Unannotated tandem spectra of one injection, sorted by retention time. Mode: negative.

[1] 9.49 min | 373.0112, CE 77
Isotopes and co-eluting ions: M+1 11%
| peak_mz | RA |
| ----- | ----- |
| 59.0141 | 815 |
| 127.0012 | 634 |
| 141.0175 | 1000 |
| 223.8192 | 410 |
| 325.1958 | 434 |

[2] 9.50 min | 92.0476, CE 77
| peak_mz | RA |
| ----- | ----- |
| 65.0149 | 77 |
| 80.9003 | 37 |
| 92.0476 | 1000 |

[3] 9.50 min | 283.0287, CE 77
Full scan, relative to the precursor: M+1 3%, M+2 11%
| peak_mz | RA |
| ----- | ----- |
| 59.0138 | 1000 |
| 157.0365 | 198 |
| 201.0265 | 471 |

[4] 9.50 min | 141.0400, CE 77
| peak_mz | RA |
| ----- | ----- |
| 59.0139 | 1000 |

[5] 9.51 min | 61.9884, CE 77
| peak_mz | RA |
| ----- | ----- |
| 45.9935 | 66 |
| 61.9885 | 1000 |

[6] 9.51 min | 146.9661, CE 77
| peak_mz | RA |
| ----- | ----- |
| 45.9935 | 37 |
| 61.9885 | 1000 |

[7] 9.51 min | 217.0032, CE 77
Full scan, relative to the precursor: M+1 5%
| peak_mz | RA |
| ----- | ----- |
| 59.0139 | 1000 |
| 132.9823 | 35 |
| 174.9928 | 338 |
| 217.0037 | 107 |

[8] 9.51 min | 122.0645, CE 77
| peak_mz | RA |
| ----- | ----- |
| 61.9885 | 128 |
| 76.0316 | 1000 |
| 122.0649 | 191 |

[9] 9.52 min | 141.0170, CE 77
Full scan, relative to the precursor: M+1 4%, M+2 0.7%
| peak_mz | RA |
| ----- | ----- |
| 59.0139 | 1000 |

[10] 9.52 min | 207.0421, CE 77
| peak_mz | RA |
| ----- | ----- |
| 52.0804 | 39 |
| 54.0131 | 36 |
| 61.9884 | 1000 |
| 76.0316 | 75 |
| 122.0644 | 69 |

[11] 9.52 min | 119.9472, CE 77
| peak_mz | RA |
| ----- | ----- |
| 45.9935 | 62 |
| 61.9885 | 1000 |
| 77.9700 | 71 |

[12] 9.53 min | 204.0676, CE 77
| peak_mz | RA |
| ----- | ----- |
| 61.9887 | 253 |
| 67.9909 | 173 |
| 76.0316 | 619 |
| 122.0646 | 1000 |

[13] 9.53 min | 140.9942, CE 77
| peak_mz | RA |
| ----- | ----- |
| 59.0139 | 1000 |

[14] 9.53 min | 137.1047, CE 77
| peak_mz | RA |
| ----- | ----- |
| 93.0459 | 82 |
| 94.9809 | 117 |
| 137.1047 | 1000 |

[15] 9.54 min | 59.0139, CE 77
| peak_mz | RA |
| ----- | ----- |
| 59.0140 | 1000 |
| 59.2641 | 301 |

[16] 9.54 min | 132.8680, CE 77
| peak_mz | RA |
| ----- | ----- |
| 42.9463 | 52 |
| 106.1102 | 50 |
| 132.8681 | 1000 |

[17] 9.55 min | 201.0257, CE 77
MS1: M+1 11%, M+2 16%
| peak_mz | RA |
| ----- | ----- |
| 59.0139 | 1000 |
| 140.9604 | 14 |
| 157.0361 | 68 |
| 201.0264 | 87 |

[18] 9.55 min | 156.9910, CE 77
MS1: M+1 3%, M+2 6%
| peak_mz | RA |
| ----- | ----- |
| 40.8658 | 41 |
| 43.0353 | 37 |
| 59.0139 | 1000 |
| 64.4779 | 39 |
| 94.2151 | 39 |
| 103.7273 | 41 |

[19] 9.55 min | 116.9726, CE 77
| peak_mz | RA |
| ----- | ----- |
| 59.0140 | 458 |
| 73.0298 | 684 |
| 97.9632 | 382 |
| 99.9261 | 1000 |

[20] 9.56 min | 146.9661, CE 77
| peak_mz | RA |
| ----- | ----- |
| 45.9935 | 39 |
| 61.9884 | 1000 |
| 146.9668 | 13 |

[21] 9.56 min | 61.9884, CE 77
| peak_mz | RA |
| ----- | ----- |
| 45.9935 | 74 |
| 61.9885 | 1000 |

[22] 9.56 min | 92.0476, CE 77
| peak_mz | RA |
| ----- | ----- |
| 42.3823 | 55 |
| 47.6051 | 51 |
| 49.1172 | 47 |
| 57.4905 | 51 |
| 77.3676 | 51 |
| 80.6982 | 57 |
| 92.0476 | 1000 |

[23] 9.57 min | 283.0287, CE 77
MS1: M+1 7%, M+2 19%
| peak_mz | RA |
| ----- | ----- |
| 59.0140 | 1000 |
| 201.0253 | 557 |
| 256.9928 | 224 |

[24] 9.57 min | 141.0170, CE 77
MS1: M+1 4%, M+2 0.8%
| peak_mz | RA |
| ----- | ----- |
| 59.0139 | 1000 |

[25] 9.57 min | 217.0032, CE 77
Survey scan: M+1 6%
| peak_mz | RA |
| ----- | ----- |
| 59.0139 | 1000 |
| 174.9924 | 277 |
| 182.8528 | 28 |
| 217.0037 | 62 |

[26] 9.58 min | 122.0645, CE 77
| peak_mz | RA |
| ----- | ----- |
| 61.9850 | 53 |
| 61.9883 | 296 |
| 64.9874 | 47 |
| 76.0315 | 1000 |
| 122.0646 | 239 |

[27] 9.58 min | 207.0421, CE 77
| peak_mz | RA |
| ----- | ----- |
| 61.9885 | 1000 |
| 115.0108 | 59 |
| 120.8913 | 56 |
| 122.0656 | 87 |

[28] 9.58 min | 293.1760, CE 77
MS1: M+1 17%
| peak_mz | RA |
| ----- | ----- |
| 220.1473 | 399 |
| 221.1550 | 1000 |
| 236.1046 | 542 |
| 274.8810 | 174 |

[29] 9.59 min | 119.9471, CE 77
| peak_mz | RA |
| ----- | ----- |
| 40.6410 | 57 |
| 45.9935 | 93 |
| 53.1114 | 49 |
| 61.9885 | 1000 |
| 64.6056 | 49 |
| 66.7859 | 51 |

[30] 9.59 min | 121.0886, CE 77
| peak_mz | RA |
| ----- | ----- |
| 104.0012 | 111 |
| 121.0887 | 1000 |

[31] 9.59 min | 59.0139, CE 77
| peak_mz | RA |
| ----- | ----- |
| 55.3945 | 192 |
| 59.0141 | 1000 |

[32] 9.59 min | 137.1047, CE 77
| peak_mz | RA |
| ----- | ----- |
| 40.9972 | 83 |
| 76.9699 | 77 |
| 127.9910 | 72 |
| 130.8949 | 75 |
| 137.1048 | 1000 |

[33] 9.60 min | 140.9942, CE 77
| peak_mz | RA |
| ----- | ----- |
| 59.0139 | 1000 |

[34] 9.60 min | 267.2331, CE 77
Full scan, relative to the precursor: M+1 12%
| peak_mz | RA |
| ----- | ----- |
| 67.7600 | 188 |
| 71.1785 | 203 |
| 169.7106 | 206 |
| 267.2307 | 1000 |

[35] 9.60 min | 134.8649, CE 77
| peak_mz | RA |
| ----- | ----- |
| 44.0432 | 42 |
| 71.9178 | 45 |
| 134.8657 | 1000 |

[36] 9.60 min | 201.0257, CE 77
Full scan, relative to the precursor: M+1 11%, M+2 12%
| peak_mz | RA |
| ----- | ----- |
| 59.0139 | 1000 |
| 69.0000 | 18 |
| 157.0360 | 48 |
| 201.0248 | 88 |

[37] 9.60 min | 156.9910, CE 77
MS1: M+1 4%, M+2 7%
| peak_mz | RA |
| ----- | ----- |
| 58.4306 | 35 |
| 59.0139 | 1000 |
| 97.1437 | 40 |
| 141.2904 | 36 |

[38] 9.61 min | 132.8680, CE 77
| peak_mz | RA |
| ----- | ----- |
| 41.5883 | 41 |
| 132.8680 | 1000 |

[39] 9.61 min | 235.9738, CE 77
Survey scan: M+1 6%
| peak_mz | RA |
| ----- | ----- |
| 57.1271 | 146 |
| 59.0138 | 1000 |
| 66.7407 | 169 |
| 71.4933 | 146 |
| 72.9579 | 158 |
| 84.3531 | 177 |
| 86.7292 | 170 |
| 171.7025 | 160 |

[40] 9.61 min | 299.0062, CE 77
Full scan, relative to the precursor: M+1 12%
| peak_mz | RA |
| ----- | ----- |
| 57.6409 | 304 |
| 59.0140 | 1000 |
| 74.8706 | 298 |
| 93.3327 | 333 |
| 145.5422 | 351 |
| 148.2582 | 313 |
| 217.0035 | 690 |

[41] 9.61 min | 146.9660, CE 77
| peak_mz | RA |
| ----- | ----- |
| 45.9935 | 34 |
| 61.9885 | 1000 |
| 146.9660 | 15 |

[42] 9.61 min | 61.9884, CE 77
| peak_mz | RA |
| ----- | ----- |
| 45.9935 | 76 |
| 61.9884 | 1000 |

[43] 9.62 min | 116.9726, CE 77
| peak_mz | RA |
| ----- | ----- |
| 59.0140 | 657 |
| 73.0300 | 656 |
| 99.9264 | 1000 |

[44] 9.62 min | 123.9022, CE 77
| peak_mz | RA |
| ----- | ----- |
| 43.0441 | 81 |
| 50.4451 | 89 |
| 68.5857 | 94 |
| 79.3839 | 82 |
| 83.2912 | 82 |
| 95.1500 | 87 |
| 100.0168 | 80 |
| 123.9021 | 1000 |

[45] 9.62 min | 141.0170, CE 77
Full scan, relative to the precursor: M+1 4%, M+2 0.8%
| peak_mz | RA |
| ----- | ----- |
| 59.0139 | 1000 |

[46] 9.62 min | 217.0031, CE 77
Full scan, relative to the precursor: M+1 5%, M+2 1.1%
| peak_mz | RA |
| ----- | ----- |
| 59.0139 | 1000 |
| 147.0586 | 31 |
| 174.9929 | 326 |
| 217.0027 | 94 |

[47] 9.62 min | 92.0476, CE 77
| peak_mz | RA |
| ----- | ----- |
| 65.0146 | 134 |
| 78.9058 | 67 |
| 92.0475 | 1000 |

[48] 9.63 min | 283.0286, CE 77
| peak_mz | RA |
| ----- | ----- |
| 53.9897 | 183 |
| 59.0140 | 1000 |
| 97.1356 | 179 |
| 201.0263 | 605 |
| 206.9846 | 180 |

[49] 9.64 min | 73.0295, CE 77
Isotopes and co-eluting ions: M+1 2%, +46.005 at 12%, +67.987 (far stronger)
| peak_mz | RA |
| ----- | ----- |
| 71.2385 | 85 |
| 73.0295 | 1000 |

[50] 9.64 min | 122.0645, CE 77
| peak_mz | RA |
| ----- | ----- |
| 61.9885 | 529 |
| 66.0286 | 63 |
| 76.0315 | 1000 |
| 94.0296 | 71 |
| 122.0647 | 203 |

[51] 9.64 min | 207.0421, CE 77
| peak_mz | RA |
| ----- | ----- |
| 61.9884 | 1000 |
| 76.0317 | 177 |
| 117.1365 | 82 |
| 134.8900 | 73 |

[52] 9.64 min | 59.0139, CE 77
| peak_mz | RA |
| ----- | ----- |
| 59.0138 | 1000 |

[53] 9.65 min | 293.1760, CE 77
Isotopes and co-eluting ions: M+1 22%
| peak_mz | RA |
| ----- | ----- |
| 50.6188 | 122 |
| 59.8410 | 128 |
| 102.2852 | 128 |
| 220.1478 | 552 |
| 221.1552 | 1000 |
| 236.1055 | 586 |

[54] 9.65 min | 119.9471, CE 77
| peak_mz | RA |
| ----- | ----- |
| 45.9937 | 60 |
| 61.9884 | 1000 |
| 118.1285 | 50 |
| 119.9479 | 71 |

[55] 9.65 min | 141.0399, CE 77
| peak_mz | RA |
| ----- | ----- |
| 59.0139 | 1000 |

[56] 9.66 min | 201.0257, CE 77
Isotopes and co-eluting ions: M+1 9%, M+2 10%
| peak_mz | RA |
| ----- | ----- |
| 59.0139 | 1000 |
| 113.0414 | 17 |
| 157.0362 | 63 |
| 183.9401 | 15 |
| 201.0260 | 72 |

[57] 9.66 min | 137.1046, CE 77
| peak_mz | RA |
| ----- | ----- |
| 94.9807 | 95 |
| 115.1473 | 79 |
| 137.1048 | 1000 |

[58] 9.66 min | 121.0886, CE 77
| peak_mz | RA |
| ----- | ----- |
| 49.9635 | 145 |
| 74.0378 | 142 |
| 121.0887 | 1000 |

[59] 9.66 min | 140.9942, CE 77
| peak_mz | RA |
| ----- | ----- |
| 59.0139 | 1000 |

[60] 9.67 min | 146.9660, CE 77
| peak_mz | RA |
| ----- | ----- |
| 45.9935 | 34 |
| 61.9885 | 1000 |
| 146.9663 | 12 |

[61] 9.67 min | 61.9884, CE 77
| peak_mz | RA |
| ----- | ----- |
| 45.9935 | 84 |
| 61.9885 | 1000 |

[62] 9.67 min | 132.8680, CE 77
| peak_mz | RA |
| ----- | ----- |
| 41.7721 | 46 |
| 42.4616 | 54 |
| 45.2336 | 43 |
| 45.2989 | 54 |
| 51.1656 | 47 |
| 53.3328 | 47 |
| 64.2210 | 50 |
| 93.0311 | 47 |
| 132.8679 | 1000 |

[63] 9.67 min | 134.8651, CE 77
| peak_mz | RA |
| ----- | ----- |
| 49.4226 | 40 |
| 51.2585 | 39 |
| 72.1651 | 40 |
| 89.1370 | 42 |
| 110.9765 | 38 |
| 134.8655 | 1000 |

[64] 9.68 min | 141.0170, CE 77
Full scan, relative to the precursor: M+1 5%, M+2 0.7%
| peak_mz | RA |
| ----- | ----- |
| 59.0139 | 1000 |

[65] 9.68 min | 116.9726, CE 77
| peak_mz | RA |
| ----- | ----- |
| 42.5318 | 445 |
| 50.8270 | 612 |
| 54.7251 | 426 |
| 58.2204 | 424 |
| 87.5566 | 445 |
| 99.9257 | 1000 |
| 106.9075 | 456 |

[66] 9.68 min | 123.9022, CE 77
| peak_mz | RA |
| ----- | ----- |
| 60.0829 | 112 |
| 60.3528 | 108 |
| 68.9515 | 110 |
| 123.9022 | 1000 |

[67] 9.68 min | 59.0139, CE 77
| peak_mz | RA |
| ----- | ----- |
| 42.3996 | 241 |
| 45.6632 | 246 |
| 50.0089 | 266 |
| 59.0138 | 1000 |

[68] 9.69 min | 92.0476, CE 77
| peak_mz | RA |
| ----- | ----- |
| 60.6746 | 68 |
| 65.0147 | 181 |
| 65.5938 | 70 |
| 70.4977 | 63 |
| 71.5856 | 60 |
| 71.6241 | 60 |
| 88.4049 | 76 |
| 92.0476 | 1000 |

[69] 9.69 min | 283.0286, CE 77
| peak_mz | RA |
| ----- | ----- |
| 59.0140 | 1000 |
| 66.5917 | 225 |
| 82.3105 | 213 |
| 166.3931 | 249 |
| 201.0267 | 632 |

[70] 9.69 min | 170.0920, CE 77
| peak_mz | RA |
| ----- | ----- |
| 60.3913 | 419 |
| 61.3933 | 408 |
| 62.5568 | 397 |
| 65.1088 | 445 |
| 96.5644 | 384 |
| 119.9129 | 408 |
| 153.0658 | 1000 |

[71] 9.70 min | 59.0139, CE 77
| peak_mz | RA |
| ----- | ----- |
| 44.2363 | 224 |
| 59.0139 | 1000 |

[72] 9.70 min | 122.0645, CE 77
| peak_mz | RA |
| ----- | ----- |
| 61.9885 | 505 |
| 76.0315 | 1000 |
| 91.8642 | 81 |
| 108.9637 | 91 |
| 122.0647 | 230 |

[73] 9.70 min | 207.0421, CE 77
| peak_mz | RA |
| ----- | ----- |
| 52.2302 | 86 |
| 53.3048 | 92 |
| 61.3670 | 102 |
| 61.9884 | 1000 |
| 76.0318 | 138 |
| 80.4671 | 91 |
| 81.8731 | 90 |
| 84.2180 | 114 |
| 90.6284 | 99 |
| 95.7913 | 98 |
| 96.6990 | 108 |

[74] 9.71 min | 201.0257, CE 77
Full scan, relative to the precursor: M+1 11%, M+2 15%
| peak_mz | RA |
| ----- | ----- |
| 58.8357 | 18 |
| 59.0139 | 1000 |
| 129.4933 | 17 |
| 157.0359 | 60 |
| 201.0252 | 110 |

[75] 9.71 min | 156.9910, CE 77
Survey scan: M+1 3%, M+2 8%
| peak_mz | RA |
| ----- | ----- |
| 55.3901 | 38 |
| 59.0139 | 1000 |
| 97.7369 | 52 |
| 114.3226 | 41 |

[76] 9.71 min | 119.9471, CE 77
| peak_mz | RA |
| ----- | ----- |
| 57.2921 | 50 |
| 61.9885 | 1000 |
| 63.2861 | 52 |
| 65.2506 | 51 |

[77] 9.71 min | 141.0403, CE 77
| peak_mz | RA |
| ----- | ----- |
| 59.0139 | 1000 |

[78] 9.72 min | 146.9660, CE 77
| peak_mz | RA |
| ----- | ----- |
| 45.9935 | 36 |
| 61.9884 | 1000 |
| 146.9660 | 10 |

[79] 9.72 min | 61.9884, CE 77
| peak_mz | RA |
| ----- | ----- |
| 45.9935 | 78 |
| 61.9885 | 1000 |

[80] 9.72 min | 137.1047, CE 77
| peak_mz | RA |
| ----- | ----- |
| 93.0461 | 85 |
| 94.9807 | 145 |
| 137.1045 | 1000 |

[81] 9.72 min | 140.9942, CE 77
| peak_mz | RA |
| ----- | ----- |
| 59.0139 | 1000 |

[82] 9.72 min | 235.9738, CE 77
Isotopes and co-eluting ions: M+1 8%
| peak_mz | RA |
| ----- | ----- |
| 55.5849 | 218 |
| 59.0140 | 1000 |
| 83.6718 | 213 |
| 95.2446 | 243 |

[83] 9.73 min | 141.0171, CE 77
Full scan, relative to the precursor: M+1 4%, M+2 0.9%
| peak_mz | RA |
| ----- | ----- |
| 59.0139 | 1000 |

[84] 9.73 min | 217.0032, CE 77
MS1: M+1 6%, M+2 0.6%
| peak_mz | RA |
| ----- | ----- |
| 59.0139 | 1000 |
| 81.7374 | 30 |
| 174.9926 | 281 |
| 217.0032 | 44 |

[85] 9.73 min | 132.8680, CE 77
| peak_mz | RA |
| ----- | ----- |
| 44.0607 | 32 |
| 65.0150 | 36 |
| 100.0708 | 29 |
| 132.8680 | 1000 |

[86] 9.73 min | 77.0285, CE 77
| peak_mz | RA |
| ----- | ----- |
| 44.2240 | 36 |
| 46.3043 | 51 |
| 46.5885 | 43 |
| 46.6129 | 43 |
| 77.0285 | 1000 |

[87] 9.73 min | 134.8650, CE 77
| peak_mz | RA |
| ----- | ----- |
| 49.9990 | 40 |
| 54.3456 | 42 |
| 68.6299 | 39 |
| 131.9559 | 44 |
| 134.8656 | 1000 |

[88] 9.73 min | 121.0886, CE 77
| peak_mz | RA |
| ----- | ----- |
| 46.9807 | 103 |
| 76.0320 | 136 |
| 121.0883 | 1000 |

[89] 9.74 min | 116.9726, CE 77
| peak_mz | RA |
| ----- | ----- |
| 59.0141 | 435 |
| 97.9903 | 365 |
| 99.9260 | 1000 |

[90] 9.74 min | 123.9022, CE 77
| peak_mz | RA |
| ----- | ----- |
| 78.5511 | 69 |
| 82.0690 | 70 |
| 123.9022 | 1000 |

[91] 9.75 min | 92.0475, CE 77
| peak_mz | RA |
| ----- | ----- |
| 47.0596 | 92 |
| 65.0147 | 199 |
| 75.9280 | 95 |
| 92.0476 | 1000 |

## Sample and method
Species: Escherichia coli
MS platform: Thermo Orbitrap Exploris 240
This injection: dose: 4x MIC; time: 2 h; strain: clinical isolate; material: bacterial cell pellet
Project: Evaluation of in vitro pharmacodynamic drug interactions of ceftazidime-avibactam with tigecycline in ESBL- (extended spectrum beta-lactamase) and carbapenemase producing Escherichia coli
